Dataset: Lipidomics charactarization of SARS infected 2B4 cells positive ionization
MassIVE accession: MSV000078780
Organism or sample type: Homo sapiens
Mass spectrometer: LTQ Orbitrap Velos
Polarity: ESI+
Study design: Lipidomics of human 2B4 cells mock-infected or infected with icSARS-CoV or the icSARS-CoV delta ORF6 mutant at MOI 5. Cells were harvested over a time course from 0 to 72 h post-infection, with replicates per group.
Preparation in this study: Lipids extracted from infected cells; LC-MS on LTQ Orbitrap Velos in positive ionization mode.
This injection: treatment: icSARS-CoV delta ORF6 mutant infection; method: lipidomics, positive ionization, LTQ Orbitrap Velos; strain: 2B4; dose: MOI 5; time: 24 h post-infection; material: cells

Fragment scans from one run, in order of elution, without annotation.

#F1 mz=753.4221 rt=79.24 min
392.299: 100
393.272: 82
379.375: 50
361.279: 45
735.658: 34
736.583: 27
362.250: 22
612.581: 21
364.314: 13
365.290: 9
339.993: 7
734.794: 5
441.379: 4
391.422: 4

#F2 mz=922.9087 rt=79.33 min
577.499: 100
905.850: 46
640.647: 12
887.900: 11
649.838: 11
837.669: 11
663.756: 10
607.598: 10
575.747: 10
603.665: 8
756.618: 7
886.759: 6
641.591: 6
510.604: 5

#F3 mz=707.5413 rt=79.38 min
184.023: 100
185.044: 17
689.502: 11
581.478: 11
583.646: 7
185.998: 6
562.763: 4
566.490: 4
322.087: 4
351.417: 3
579.558: 3
651.346: 3
635.484: 2
515.489: 2

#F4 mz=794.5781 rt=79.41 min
653.618: 100
523.488: 82
184.070: 66
549.509: 52
521.474: 40
735.696: 39
537.392: 18
495.534: 16
777.730: 16
551.564: 14
535.619: 14
776.707: 10
614.697: 10
459.283: 9

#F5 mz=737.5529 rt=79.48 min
263.306: 100
663.516: 29
613.708: 24
719.745: 22
184.047: 21
681.591: 14
601.540: 14
475.446: 11
695.550: 9
186.064: 8
583.557: 8
679.447: 8
591.699: 8
265.218: 8

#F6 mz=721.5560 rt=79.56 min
183.983: 100
595.407: 68
606.562: 56
661.603: 39
704.571: 32
597.577: 18
185.086: 16
596.466: 15
703.718: 11
580.723: 9
687.844: 8
605.801: 7
469.297: 6
686.372: 5

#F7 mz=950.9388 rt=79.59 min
605.631: 100
933.902: 98
651.605: 43
603.596: 32
649.612: 24
677.765: 19
635.764: 9
845.643: 9
690.647: 8
691.512: 8
668.794: 7
593.841: 7
297.340: 7
663.704: 6

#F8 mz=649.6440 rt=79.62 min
631.643: 100
632.737: 66
337.382: 33
593.461: 32
339.311: 27
393.423: 27
225.270: 24
183.134: 22
155.165: 21
394.402: 19
309.346: 15
284.335: 13
197.205: 12
253.212: 12

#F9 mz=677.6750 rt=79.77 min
660.530: 100
617.531: 62
659.631: 60
325.331: 50
337.390: 34
621.436: 31
225.285: 29
661.549: 25
184.075: 25
281.267: 20
291.284: 19
267.142: 18
647.725: 17
370.351: 16

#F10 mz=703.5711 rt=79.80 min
184.021: 100
685.616: 21
364.332: 15
365.284: 12
695.079: 5
340.316: 4
686.668: 2
605.629: 2

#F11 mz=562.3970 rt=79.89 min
544.453: 100
545.416: 50
527.398: 32
237.219: 27
419.311: 26
526.583: 26
506.372: 24
543.544: 22
221.278: 19
508.333: 17
502.833: 16
218.114: 15
198.225: 14
462.512: 13

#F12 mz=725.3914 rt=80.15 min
364.266: 100
666.580: 72
365.259: 71
351.326: 44
707.519: 29
708.468: 27
362.345: 22
361.335: 20
627.645: 9
339.949: 8
601.623: 6
682.598: 6
584.659: 6
366.138: 3

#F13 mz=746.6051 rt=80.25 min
605.578: 100
184.056: 90
703.591: 12
704.672: 4
728.553: 3

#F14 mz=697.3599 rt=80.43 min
311.268: 100
323.368: 71
680.460: 56
679.769: 41
312.296: 40
340.129: 9
678.897: 7
573.617: 7
599.457: 6
585.714: 6
551.658: 6
515.355: 5
641.664: 4
389.292: 4

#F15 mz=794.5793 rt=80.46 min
653.570: 100
523.471: 60
184.070: 54
549.516: 48
521.514: 42
735.514: 35
495.562: 22
777.691: 17
459.301: 12
577.459: 10
614.594: 7
736.670: 6
551.585: 6
457.292: 6

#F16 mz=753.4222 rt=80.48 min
393.230: 100
392.299: 87
379.365: 69
735.560: 45
361.350: 37
362.285: 26
736.380: 25
339.940: 16
612.587: 15
364.173: 12
365.296: 9
390.304: 7
389.299: 7
393.831: 6

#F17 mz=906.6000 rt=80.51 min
605.578: 100
607.651: 66
821.578: 33
579.699: 32
604.591: 28
606.672: 26
624.606: 21
889.962: 20
633.688: 19
577.685: 17
578.630: 12
649.647: 9
847.783: 8
286.990: 7

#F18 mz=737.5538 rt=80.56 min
263.216: 100
663.517: 56
601.553: 31
591.700: 30
519.289: 28
613.681: 22
184.078: 20
720.621: 19
475.494: 17
719.755: 15
319.334: 15
705.342: 13
271.765: 12
186.128: 12

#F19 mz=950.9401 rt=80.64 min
933.895: 100
605.596: 88
651.606: 31
915.820: 30
647.523: 20
603.581: 18
650.612: 18
649.598: 17
933.172: 14
566.571: 13
631.656: 12
691.702: 11
825.529: 11
690.460: 9

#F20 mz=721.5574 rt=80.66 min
183.969: 100
595.430: 67
606.534: 42
661.465: 42
704.320: 34
597.482: 22
185.071: 12
580.564: 11
594.790: 10
694.412: 5
704.990: 5
679.589: 4
388.234: 4
435.310: 4

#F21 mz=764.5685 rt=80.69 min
623.616: 100
746.610: 28
184.059: 20
387.438: 20
747.491: 15
705.713: 11
378.445: 10
729.487: 9
579.689: 9
721.666: 9
185.102: 9
605.620: 7
708.422: 6
521.495: 6

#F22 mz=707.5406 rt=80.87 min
184.006: 100
185.027: 17
592.449: 10
580.390: 8
689.950: 6
283.134: 5
469.458: 5
496.369: 5
561.512: 5
439.201: 4
672.840: 4
625.653: 3
566.567: 3
266.056: 3

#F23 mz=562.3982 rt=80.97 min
544.611: 100
545.492: 82
392.463: 29
354.305: 27
430.184: 18
288.334: 18
475.417: 14
449.810: 13
279.323: 13
281.298: 13
532.618: 13
459.353: 12
307.690: 12
199.169: 12

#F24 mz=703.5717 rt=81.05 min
184.007: 100
685.563: 22
364.261: 17
365.288: 14
695.067: 3
340.370: 3
605.460: 3

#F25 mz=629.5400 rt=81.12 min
341.288: 100
342.288: 41
343.344: 23
345.254: 20
271.212: 9
289.252: 8
267.219: 5
203.136: 4
573.604: 3
327.317: 3
611.391: 3
612.273: 3
163.150: 3
215.156: 3

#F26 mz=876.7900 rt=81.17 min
577.541: 100
603.535: 46
859.901: 15
575.553: 9
605.581: 8
579.651: 3
578.602: 2
604.523: 2

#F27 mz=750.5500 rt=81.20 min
364.223: 100
390.300: 70
387.243: 42
732.630: 41
392.309: 31
361.228: 15
609.588: 11
359.307: 8
184.063: 6
365.308: 6
626.580: 6
386.430: 4
366.304: 4
266.326: 4

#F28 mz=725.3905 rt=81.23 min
364.241: 100
666.523: 79
365.255: 71
351.363: 63
708.468: 42
707.681: 33
361.332: 22
362.344: 18
627.719: 16
333.383: 15
682.564: 12
601.599: 10
706.700: 6
340.102: 5

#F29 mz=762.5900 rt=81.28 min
184.029: 100
185.056: 29
577.649: 20
186.112: 10
378.323: 6
621.572: 6
745.571: 3
505.287: 2

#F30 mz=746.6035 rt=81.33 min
605.556: 100
184.007: 78
703.469: 17
704.573: 7
623.577: 4
184.973: 3
729.613: 2
606.463: 2

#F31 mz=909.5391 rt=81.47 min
649.517: 100
282.950: 18
627.536: 11
286.949: 3
625.349: 3
667.593: 2

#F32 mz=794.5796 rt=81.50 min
653.580: 100
523.497: 86
184.000: 85
549.487: 56
794.568: 56
521.450: 46
735.582: 44
495.387: 40
535.470: 23
457.280: 17
577.438: 16
551.490: 14
776.539: 14
509.452: 13

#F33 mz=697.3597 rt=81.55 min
311.263: 100
312.303: 31
323.311: 13
680.310: 12
679.698: 7
339.944: 4
599.519: 3
573.653: 2

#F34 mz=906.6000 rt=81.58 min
607.656: 100
606.665: 84
605.650: 83
633.680: 57
579.570: 32
889.994: 30
821.623: 21
646.605: 20
604.816: 18
577.604: 15
603.607: 9
784.684: 9
635.859: 8
770.672: 7

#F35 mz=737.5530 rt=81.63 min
263.196: 100
663.582: 46
613.642: 45
719.659: 37
475.414: 20
720.551: 19
184.052: 13
602.662: 13
186.054: 11
664.513: 11
718.779: 9
608.272: 9
579.018: 9
583.725: 8

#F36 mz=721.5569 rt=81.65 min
184.031: 100
595.464: 93
606.453: 50
704.568: 37
661.502: 25
703.424: 20
596.258: 18
580.582: 12
469.489: 10
597.557: 10
185.042: 9
605.576: 6
620.383: 6
482.276: 5

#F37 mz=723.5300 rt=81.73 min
599.571: 100
364.338: 24
705.450: 14
664.470: 13
360.340: 13
365.288: 12
706.505: 12
663.496: 11
359.316: 10
608.509: 10
600.422: 9
597.417: 8
577.635: 8
596.506: 6

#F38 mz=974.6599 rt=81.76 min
655.819: 100
703.773: 89
957.716: 78
843.704: 68
650.726: 66
627.502: 56
925.881: 51
956.777: 48
629.526: 47
914.648: 40
684.410: 38
302.890: 36
625.668: 35
340.174: 31

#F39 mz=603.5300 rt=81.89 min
265.181: 100
341.348: 41
247.195: 25
321.343: 25
529.590: 23
319.228: 22
339.313: 20
266.214: 14
263.254: 13
586.406: 12
245.270: 11
585.542: 9
165.139: 9
547.605: 8

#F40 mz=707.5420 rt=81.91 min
184.026: 100
185.149: 21
689.592: 9
592.370: 8
581.360: 6
561.545: 5
438.244: 4
453.487: 3
672.505: 3
583.750: 3
584.438: 3
690.458: 3
580.428: 3
649.780: 3

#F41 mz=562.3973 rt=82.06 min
544.600: 100
545.598: 60
279.282: 36
503.117: 23
376.448: 22
398.768: 21
193.140: 20
518.224: 19
502.003: 18
232.871: 18
425.351: 18
500.435: 17
374.457: 17
489.444: 16

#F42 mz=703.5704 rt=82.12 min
184.009: 100
685.581: 20
364.331: 12
365.214: 11
695.214: 6
605.590: 4
686.435: 2
340.215: 2

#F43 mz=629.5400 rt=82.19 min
341.284: 100
342.266: 45
629.548: 36
345.249: 23
343.305: 21
271.229: 13
289.254: 8
267.232: 5
346.272: 5
327.326: 4
203.184: 4
555.478: 4
305.196: 3
611.587: 3

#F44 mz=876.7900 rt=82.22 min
577.563: 100
603.548: 45
859.836: 15
575.483: 8
605.600: 7
579.597: 3

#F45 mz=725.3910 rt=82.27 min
364.230: 100
365.223: 80
666.530: 53
351.384: 41
707.598: 41
708.432: 36
362.240: 34
361.305: 15
340.024: 9
682.570: 8
627.655: 6
706.939: 5
333.404: 5
267.210: 4

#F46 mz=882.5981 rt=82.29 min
599.668: 100
600.665: 87
625.747: 83
622.612: 69
581.652: 59
609.743: 54
287.075: 52
580.533: 49
626.604: 32
865.900: 28
623.573: 28
537.562: 26
579.576: 25
283.116: 24

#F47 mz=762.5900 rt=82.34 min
184.019: 100
577.547: 29
185.011: 28
186.042: 8
621.633: 7
719.515: 4
378.282: 4
744.687: 3
745.646: 2

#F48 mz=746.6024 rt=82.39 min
605.572: 100
184.017: 86
703.585: 19
704.565: 4
728.429: 3
729.528: 3
185.029: 3

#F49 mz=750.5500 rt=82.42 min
364.247: 100
390.303: 62
387.307: 34
732.612: 33
392.317: 18
609.584: 16
361.192: 13
359.360: 7
365.274: 6
626.567: 6
507.537: 5
663.786: 3
184.073: 3
266.309: 3

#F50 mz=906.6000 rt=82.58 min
605.722: 100
607.661: 96
606.711: 80
633.638: 62
889.907: 60
821.633: 35
646.522: 34
650.589: 21
579.640: 21
577.670: 20
578.519: 20
800.616: 19
678.671: 17
888.683: 15

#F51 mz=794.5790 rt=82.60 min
653.696: 100
523.479: 85
184.000: 60
735.618: 41
521.507: 36
549.541: 28
495.532: 20
551.531: 15
777.641: 14
457.266: 10
577.647: 10
537.641: 9
459.387: 9
535.596: 8

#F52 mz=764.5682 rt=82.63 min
623.589: 100
184.011: 31
705.618: 26
493.449: 22
747.290: 18
387.297: 15
186.040: 14
579.608: 12
575.608: 11
378.318: 10
729.722: 9
721.588: 9
547.482: 8
746.183: 8

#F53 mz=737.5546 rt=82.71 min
263.283: 100
663.570: 60
613.592: 38
719.595: 33
591.645: 22
721.591: 16
475.344: 15
601.265: 13
720.716: 11
608.527: 11
183.984: 10
677.202: 9
639.416: 9
201.120: 9

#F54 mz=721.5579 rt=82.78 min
595.409: 100
184.038: 85
606.469: 51
704.635: 38
661.530: 28
597.622: 25
580.733: 20
703.740: 15
185.064: 12
596.907: 10
519.454: 5
686.358: 4
581.439: 4
329.243: 4

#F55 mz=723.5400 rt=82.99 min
599.517: 100
705.602: 18
664.459: 14
597.390: 13
364.222: 13
365.330: 12
625.587: 8
587.485: 8
577.615: 8
249.290: 7
706.673: 6
596.367: 5
582.441: 5
608.389: 5

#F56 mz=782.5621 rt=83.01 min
723.526: 100
599.549: 19
184.033: 17
724.605: 10
537.488: 7
509.552: 5
523.549: 4
600.599: 3
641.710: 3

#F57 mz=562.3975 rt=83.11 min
544.466: 100
526.366: 31
519.840: 27
399.484: 24
527.434: 24
535.385: 20
303.149: 20
339.187: 19
280.269: 18
324.277: 18
442.311: 17
256.214: 16
281.170: 16
209.123: 15

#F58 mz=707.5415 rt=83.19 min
184.004: 100
689.596: 12
592.342: 11
185.069: 10
583.565: 8
581.510: 8
661.452: 5
454.483: 4
651.426: 3
479.365: 3
480.498: 3
523.663: 3
634.427: 2
599.436: 2

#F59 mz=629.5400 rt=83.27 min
341.270: 100
342.363: 44
345.267: 29
343.281: 27
271.176: 10
289.270: 6
267.320: 5
612.622: 5
327.315: 5
611.574: 4
159.146: 4
555.554: 3
203.129: 3
175.165: 3

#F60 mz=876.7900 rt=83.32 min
577.519: 100
603.570: 49
859.838: 17
605.603: 7
575.503: 5
579.559: 4

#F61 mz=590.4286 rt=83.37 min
573.482: 100
572.840: 22
530.256: 6
561.004: 6
491.388: 5
537.389: 5
267.175: 4
555.312: 4
574.494: 4
153.002: 4
531.050: 4
297.249: 3
472.424: 3
541.584: 3

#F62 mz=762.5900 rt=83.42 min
183.990: 100
185.047: 23
577.622: 20
762.596: 9
185.973: 8
378.290: 3
385.327: 3
745.823: 3
506.372: 2
519.454: 2

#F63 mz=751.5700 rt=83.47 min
364.217: 100
733.648: 62
365.352: 51
390.429: 47
387.372: 38
388.310: 37
391.334: 32
362.331: 20
392.323: 16
610.641: 14
627.482: 13
277.330: 12
592.994: 11
361.436: 8

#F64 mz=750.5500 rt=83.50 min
364.236: 100
390.349: 71
732.659: 48
387.344: 38
392.286: 19
361.255: 17
609.530: 14
365.282: 10
359.348: 7
626.685: 5
479.398: 3
184.080: 3
391.217: 3
733.632: 2

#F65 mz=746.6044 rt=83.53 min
605.563: 100
184.021: 94
703.600: 16
729.689: 6
728.597: 3
606.426: 3
704.639: 2
185.067: 2

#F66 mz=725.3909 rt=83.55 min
364.237: 100
666.566: 98
365.241: 87
351.367: 47
707.477: 36
708.449: 30
362.283: 29
361.317: 21
627.547: 14
601.580: 11
340.040: 10
682.586: 7
366.146: 5
265.745: 4

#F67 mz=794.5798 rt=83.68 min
653.536: 100
523.498: 72
184.003: 71
549.482: 56
735.579: 38
521.559: 29
777.476: 25
535.551: 18
495.489: 17
457.318: 16
577.640: 14
459.244: 8
689.672: 6
526.418: 5

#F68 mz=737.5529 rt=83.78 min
737.555: 100
263.220: 98
663.496: 62
719.568: 36
475.405: 31
613.688: 28
301.217: 25
227.278: 21
635.656: 19
184.050: 19
575.321: 17
591.885: 17
720.327: 16
465.548: 16

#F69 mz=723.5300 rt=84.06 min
599.527: 100
706.699: 24
364.283: 23
664.492: 19
705.509: 13
365.279: 12
625.688: 11
249.246: 10
608.525: 8
681.514: 7
597.401: 7
560.611: 7
355.275: 6
360.281: 6

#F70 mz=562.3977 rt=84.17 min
544.547: 100
527.405: 58
502.025: 41
476.107: 36
526.668: 34
520.614: 29
307.150: 28
545.572: 26
279.291: 21
462.440: 20
442.227: 19
447.264: 17
303.232: 17
255.202: 16

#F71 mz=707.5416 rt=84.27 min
184.004: 100
185.077: 28
690.527: 10
689.535: 10
581.390: 7
566.584: 4
580.409: 4
583.423: 4
269.824: 3
561.427: 3
670.959: 3
572.018: 3
592.379: 3
606.542: 3

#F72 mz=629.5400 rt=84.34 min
341.260: 100
342.254: 38
345.203: 21
343.288: 21
271.234: 11
289.167: 7
267.250: 5
555.664: 5
611.563: 4
163.115: 4
612.516: 4
269.185: 3
327.282: 3
189.178: 2

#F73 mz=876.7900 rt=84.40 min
577.553: 100
603.630: 51
859.824: 15
605.576: 8
575.460: 6
579.598: 4
578.529: 3
549.573: 2

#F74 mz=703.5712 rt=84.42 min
184.032: 100
685.601: 16
365.360: 11
364.306: 7
340.406: 4
339.315: 4
695.347: 4
184.835: 3
605.642: 3

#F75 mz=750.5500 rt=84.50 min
364.266: 100
390.334: 81
387.290: 45
732.562: 36
392.309: 27
609.586: 17
361.306: 17
626.514: 9
365.281: 8
184.077: 6
186.086: 5
366.320: 4
318.838: 4
359.408: 4

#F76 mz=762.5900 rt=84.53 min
183.990: 100
185.047: 27
577.592: 26
186.120: 14
378.217: 5
745.586: 4
744.608: 3
385.318: 3
719.734: 3
496.312: 2

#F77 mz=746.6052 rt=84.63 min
605.529: 100
183.990: 92
703.471: 20
704.568: 5
729.600: 4
623.580: 4
728.491: 3
482.465: 3
186.133: 2

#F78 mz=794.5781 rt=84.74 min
653.549: 100
523.527: 77
184.033: 77
521.541: 45
549.604: 43
735.588: 32
457.318: 18
551.564: 17
537.638: 15
776.645: 14
495.603: 14
535.622: 14
459.343: 13
777.609: 12

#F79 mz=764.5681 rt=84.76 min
623.549: 100
746.806: 37
747.585: 24
183.955: 19
507.531: 18
493.568: 18
521.633: 15
579.625: 13
387.301: 12
705.609: 11
721.469: 10
378.357: 10
729.551: 10
186.066: 9

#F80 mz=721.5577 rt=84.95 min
595.385: 100
184.079: 94
606.525: 61
704.589: 39
597.607: 27
661.501: 18
679.577: 9
623.594: 8
185.134: 8
676.331: 7
596.324: 7
470.122: 5
554.436: 5
693.543: 4

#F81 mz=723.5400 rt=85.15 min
599.546: 100
664.400: 26
597.424: 22
364.221: 19
365.301: 14
625.565: 13
705.580: 11
706.580: 10
249.261: 9
441.295: 6
681.459: 6
596.262: 6
563.903: 6
677.664: 5

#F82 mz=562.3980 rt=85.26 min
544.586: 100
545.371: 63
419.330: 29
261.316: 16
415.338: 16
279.351: 15
331.154: 14
255.180: 14
135.181: 13
355.390: 13
436.291: 12
421.347: 12
540.006: 12
538.205: 11

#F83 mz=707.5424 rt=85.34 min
184.032: 100
185.143: 16
689.417: 13
581.448: 10
592.509: 8
583.683: 4
351.380: 4
186.115: 4
685.366: 3
566.570: 3
675.397: 3
479.490: 3
255.212: 3
671.600: 3

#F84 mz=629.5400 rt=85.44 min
341.300: 100
342.296: 37
345.351: 24
343.306: 21
271.261: 7
289.278: 6
611.643: 4
267.327: 4
327.357: 3
187.086: 3
203.182: 3
555.544: 3
395.350: 3
573.537: 3

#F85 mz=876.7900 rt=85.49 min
577.548: 100
603.605: 46
859.747: 13
605.650: 7
575.514: 6
578.539: 3
576.772: 3
549.553: 3
604.638: 2

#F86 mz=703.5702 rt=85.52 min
184.024: 100
685.681: 21
365.233: 19
364.242: 12
605.498: 5
695.395: 3

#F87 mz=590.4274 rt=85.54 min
573.451: 100
572.513: 20
447.387: 8
307.864: 8
475.230: 4
581.642: 4
353.399: 3
265.238: 3
290.013: 3
315.243: 3
350.257: 3
136.104: 3
163.147: 3
544.805: 3

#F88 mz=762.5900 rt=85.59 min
184.008: 100
184.996: 25
577.596: 21
186.002: 9
621.695: 8
505.440: 4
719.437: 4
745.265: 3
744.551: 2
378.355: 2

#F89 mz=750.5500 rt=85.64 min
390.291: 100
364.330: 83
387.369: 57
392.304: 36
732.492: 24
361.304: 22
609.719: 19
707.538: 13
365.290: 8
359.205: 6
627.790: 5
184.200: 4
750.546: 4
507.579: 3

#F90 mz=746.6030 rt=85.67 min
184.041: 100
605.567: 91
703.486: 11
704.475: 5
729.483: 4
649.599: 3
606.476: 2
623.565: 2
728.611: 2

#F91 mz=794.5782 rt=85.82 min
523.490: 100
653.587: 96
183.997: 72
549.572: 50
521.470: 49
735.527: 36
457.247: 26
495.456: 21
535.433: 19
777.654: 18
776.564: 18
537.612: 16
577.548: 12
459.314: 10
